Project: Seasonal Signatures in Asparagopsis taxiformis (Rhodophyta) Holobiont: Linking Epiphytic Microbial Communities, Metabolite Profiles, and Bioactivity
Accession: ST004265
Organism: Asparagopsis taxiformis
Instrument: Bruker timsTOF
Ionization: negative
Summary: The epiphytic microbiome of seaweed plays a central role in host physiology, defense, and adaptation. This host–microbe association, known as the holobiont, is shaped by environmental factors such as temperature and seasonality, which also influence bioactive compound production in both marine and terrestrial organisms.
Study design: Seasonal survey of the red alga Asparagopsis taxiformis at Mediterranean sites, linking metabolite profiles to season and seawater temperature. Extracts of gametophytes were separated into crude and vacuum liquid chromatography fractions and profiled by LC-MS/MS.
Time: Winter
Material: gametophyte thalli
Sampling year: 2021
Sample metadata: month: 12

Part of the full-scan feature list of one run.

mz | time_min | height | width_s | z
540.7335 | 7.01 | 2.8e3 | 4 | -
542.7304 | 7.01 | 2.8e3 | 6 | -
274.1813 | 7.03 | 4.1e3 | 10 | -
544.7289 | 7.03 | 2.2e3 | 6 | -
217.0035 | 7.03 | 1.1e3 | 10 | -
555.2839 | 7.05 | 3.6e3 | 9 | -
376.9068 | 7.05 | 1.5e3 | 23 | -
170.8450 | 7.05 | 1.3e3 | 12 | -
228.8132 | 7.06 | 1.5e3 | 28 | -
760.4979 | 7.10 | 2.2e3 | 38 | -
297.2438 | 7.10 | 2.2e3 | 10 | -
138.8753 | 7.10 | 2.0e3 | 128 | -
359.2625 | 7.10 | 1.2e3 | 7 | -
353.1995 | 7.12 | 4.0e3 | 6 | -
180.8420 | 7.12 | 1.7e3 | 4 | -
392.8552 | 7.12 | 1.6e3 | 21 | -
230.8111 | 7.12 | 1.5e3 | 26 | -
180.9264 | 7.12 | 1.3e3 | 9 | -
758.4999 | 7.13 | 3.2e3 | 38 | -
756.5019 | 7.15 | 2.5e3 | 39 | -
678.5114 | 7.18 | 2.8e3 | 6 | -
696.5118 | 7.18 | 1.7e3 | 6 | -
443.2084 | 7.27 | 2.1e3 | 7 | -
136.8920 | 7.27 | 2.0e3 | 84 | -
710.5353 | 7.29 | 2.0e3 | 5 | -
253.2167 | 7.29 | 2.0e3 | 13 | -
295.2280 | 7.29 | 1.9e3 | 11 | -
448.3075 | 7.31 | 2.3e3 | 8 | -
319.2308 | 7.31 | 1.6e3 | 11 | -
246.8985 | 7.34 | 3.0e3 | 93 | -
383.2442 | 7.34 | 2.3e3 | 11 | -
392.8552 | 7.36 | 1.5e3 | 19 | -
288.8883 | 7.36 | 1.4e3 | 18 | -
640.5284 | 7.37 | 1.2e3 | 5 | -
218.8312 | 7.39 | 3.3e3 | 96 | -
401.2332 | 7.39 | 2.7e3 | 4 | -
576.7157 | 7.39 | 2.0e3 | 4 | -
225.1861 | 7.41 | 4.1e3 | 9 | -
246.9427 | 7.41 | 1.3e3 | 14 | -
337.0308 | 7.43 | 2.4e3 | 4 | -
544.7294 | 7.45 | 3.8e3 | 7 | -
546.7275 | 7.45 | 3.7e3 | 5 | -
379.1926 | 7.45 | 2.0e3 | 8 | -
166.9575 | 7.45 | 1.3e3 | 16 | -
604.6469 | 7.46 | 2.9e3 | 14 | -
485.1574 | 7.46 | 1.7e3 | 8 | -
608.6431 | 7.46 | 1.3e3 | 4 | -
606.6449 | 7.48 | 3.2e3 | 9 | -
357.2086 | 7.48 | 2.3e3 | 13 | -
602.6484 | 7.48 | 1.6e3 | 4 | -
653.3025 | 7.50 | 4.0e3 | 5 | 1
309.1718 | 7.50 | 1.8e3 | 7 | -
413.0158 | 7.52 | 3.3e3 | 6 | -
449.3280 | 7.52 | 2.3e3 | 5 | -
301.2747 | 7.53 | 2.2e3 | 4 | -
567.3183 | 7.53 | 1.3e3 | 4 | -
345.2071 | 7.55 | 1.6e3 | 6 | -
299.2594 | 7.57 | 2.2e3 | 20 | -
369.3010 | 7.59 | 2.8e3 | 9 | -
297.2437 | 7.63 | 3.3e3 | 17 | -
352.8630 | 7.63 | 2.3e3 | 99 | -
286.8909 | 7.64 | 2.3e3 | 96 | -
381.2308 | 7.66 | 3.7e3 | 4 | -
660.6551 | 7.68 | 2.0e3 | 4 | -
658.6565 | 7.68 | 1.8e3 | 14 | -
313.2385 | 7.70 | 2.9e3 | 8 | -
371.3166 | 7.70 | 2.4e3 | 4 | -
641.8543 | 7.71 | 3.4e3 | 6 | -
637.8583 | 7.71 | 3.3e3 | 7 | -
675.8328 | 7.71 | 2.1e3 | 8 | -
507.1382 | 7.73 | 1.9e3 | 8 | -
425.2579 | 7.75 | 2.4e3 | 6 | -
321.2110 | 7.77 | 4.2e3 | 6 | -
511.2496 | 7.77 | 2.3e3 | 7 | -
180.9264 | 7.77 | 1.8e3 | 61 | -
427.2699 | 7.79 | 2.5e3 | 6 | -
357.2533 | 7.81 | 3.3e3 | 5 | -
263.1654 | 7.81 | 3.1e3 | 6 | -
469.2846 | 7.81 | 1.8e3 | 6 | -
392.8549 | 7.81 | 1.2e3 | 6 | -
199.1703 | 7.83 | 2.1e3 | 7 | -
170.8450 | 7.83 | 1.3e3 | 13 | -
546.7174 | 7.85 | 2.7e3 | 7 | -
548.7152 | 7.85 | 1.9e3 | 7 | -
339.2179 | 7.89 | 3.3e3 | 5 | -
247.1706 | 7.89 | 3.2e3 | 5 | -
295.2279 | 7.89 | 3.2e3 | 10 | -
419.2797 | 7.89 | 2.3e3 | 9 | -
221.1545 | 7.89 | 1.2e3 | 17 | -
628.6413 | 7.91 | 3.8e3 | 7 | -
460.9923 | 7.91 | 3.7e3 | 9 | -
630.6392 | 7.91 | 2.1e3 | 6 | -
261.0596 | 7.91 | 1.6e3 | 26 | -
626.6446 | 7.93 | 3.2e3 | 6 | -
462.9907 | 7.93 | 2.8e3 | 9 | -
586.6707 | 7.93 | 2.2e3 | 5 | -
596.6610 | 7.93 | 2.1e3 | 5 | -
720.5754 | 7.93 | 2.0e3 | 5 | -
738.5653 | 7.93 | 1.8e3 | 11 | -
718.5787 | 7.93 | 1.8e3 | 6 | -
722.5749 | 7.93 | 1.7e3 | 5 | -
388.1554 | 7.93 | 1.7e3 | 9 | -
736.5663 | 7.95 | 1.6e3 | 7 | -
740.5628 | 7.95 | 1.5e3 | 7 | -
301.2174 | 7.97 | 2.9e3 | 7 | -
577.1030 | 7.97 | 1.5e3 | 6 | -
634.5175 | 8.01 | 3.7e3 | 7 | -
642.5102 | 8.01 | 3.2e3 | 7 | -
535.1515 | 8.01 | 2.3e3 | 8 | -
238.7537 | 8.01 | 2.2e3 | 12 | -
497.1770 | 8.01 | 2.0e3 | 8 | -
158.8452 | 8.01 | 1.8e3 | 13 | -
557.1980 | 8.01 | 1.2e3 | 7 | -
419.1517 | 8.03 | 2.3e3 | 24 | -
578.9253 | 8.03 | 2.0e3 | 5 | -
162.8409 | 8.03 | 1.9e3 | 8 | -
421.1495 | 8.03 | 1.4e3 | 7 | -
613.2812 | 8.07 | 2.8e3 | 5 | -
611.2655 | 8.07 | 2.6e3 | 6 | -
589.2580 | 8.07 | 2.2e3 | 5 | -
199.1704 | 8.07 | 2.0e3 | 10 | -
383.1748 | 8.07 | 1.5e3 | 8 | -
370.3326 | 8.09 | 3.7e3 | 5 | -
546.9703 | 8.11 | 2.9e3 | 6 | -
256.8285 | 8.13 | 2.0e3 | 7 | -
170.8453 | 8.13 | 1.2e3 | 16 | -
134.9732 | 8.17 | 2.4e3 | 100 | -
331.2862 | 8.19 | 1.3e3 | 10 | -
451.2069 | 8.20 | 2.9e3 | 11 | -
513.2257 | 8.20 | 1.7e3 | 5 | -
535.2118 | 8.20 | 1.7e3 | 42 | -
327.1972 | 8.22 | 3.4e3 | 5 | -
453.2055 | 8.22 | 2.6e3 | 9 | -
431.3017 | 8.22 | 2.4e3 | 6 | -
297.2439 | 8.25 | 3.2e3 | 13 | -
136.8777 | 8.25 | 1.6e3 | 19 | -
160.8432 | 8.27 | 4.1e3 | 10 | -
240.7518 | 8.27 | 3.0e3 | 11 | -
238.7540 | 8.27 | 2.8e3 | 9 | -
162.8412 | 8.27 | 2.7e3 | 7 | -
718.5749 | 8.27 | 2.7e3 | 6 | -
662.6535 | 8.27 | 2.6e3 | 6 | -
726.5662 | 8.27 | 2.4e3 | 6 | -
158.8451 | 8.27 | 2.2e3 | 12 | -
364.2859 | 8.27 | 1.8e3 | 6 | -
156.9551 | 8.27 | 1.4e3 | 32 | -
443.1412 | 8.37 | 2.4e3 | 51 | -
172.9105 | 8.39 | 4.2e3 | 10 | -
545.1984 | 8.39 | 3.7e3 | 8 | -
579.1194 | 8.39 | 3.6e3 | 5 | -
581.1171 | 8.39 | 3.1e3 | 8 | -
186.9265 | 8.39 | 2.6e3 | 5 | -
184.8636 | 8.39 | 2.6e3 | 14 | -
345.2831 | 8.39 | 1.8e3 | 52 | -
627.1050 | 8.39 | 1.7e3 | 5 | -
591.3535 | 8.41 | 4.3e3 | 5 | -
303.2334 | 8.41 | 2.0e3 | 9 | -
495.3480 | 8.41 | 1.3e3 | 7 | -
447.2533 | 8.41 | 1.3e3 | 12 | -
489.0241 | 8.43 | 2.4e3 | 7 | -
325.0814 | 8.48 | 4.3e3 | 6 | -
511.3287 | 8.48 | 1.7e3 | 16 | -
174.8410 | 8.48 | 1.3e3 | 22 | -
525.3431 | 8.51 | 3.9e3 | 29 | -
433.3326 | 8.59 | 2.9e3 | 8 | -
403.2887 | 8.59 | 1.7e3 | 58 | -
578.9972 | 8.61 | 3.2e3 | 7 | -
363.0999 | 8.67 | 3.8e3 | 11 | -
530.9744 | 8.67 | 3.5e3 | 9 | -
387.2751 | 8.67 | 3.4e3 | 7 | -
536.9693 | 8.67 | 3.2e3 | 9 | -
154.9475 | 8.67 | 2.4e3 | 116 | -
487.1973 | 8.67 | 2.1e3 | 19 | -
365.2183 | 8.70 | 2.8e3 | 25 | -
489.2685 | 8.70 | 2.3e3 | 89 | -
369.2805 | 8.70 | 1.8e3 | 54 | -
327.1798 | 8.70 | 1.8e3 | 42 | -
174.8407 | 8.70 | 1.5e3 | 7 | -
170.8451 | 8.73 | 1.4e3 | 36 | -
641.3060 | 8.73 | 1.1e3 | 11 | -
681.3214 | 8.76 | 2.1e3 | 41 | -
236.1054 | 8.76 | 1.4e3 | 21 | -
332.2950 | 8.76 | 1.3e3 | 33 | -
341.2702 | 8.79 | 3.7e3 | 11 | -
659.0505 | 8.79 | 3.5e3 | 5 | -
172.9580 | 8.79 | 2.2e3 | 105 | -
368.3170 | 8.82 | 2.3e3 | 9 | -
414.3228 | 8.82 | 2.1e3 | 7 | -
404.2927 | 8.82 | 2.1e3 | 10 | -
437.2911 | 8.82 | 2.1e3 | 12 | -
658.2773 | 8.85 | 4.0e3 | 27 | 1
136.8775 | 8.85 | 1.3e3 | 38 | -
673.2963 | 8.85 | 1.2e3 | 15 | -
521.2195 | 8.88 | 2.5e3 | 55 | -
494.9973 | 8.90 | 3.3e3 | 6 | -
556.3016 | 8.90 | 1.6e3 | 35 | -
305.0036 | 8.90 | 1.4e3 | 20 | -
485.3403 | 8.93 | 2.4e3 | 52 | -
407.1247 | 8.93 | 2.1e3 | 8 | -
678.2779 | 8.93 | 1.9e3 | 44 | -
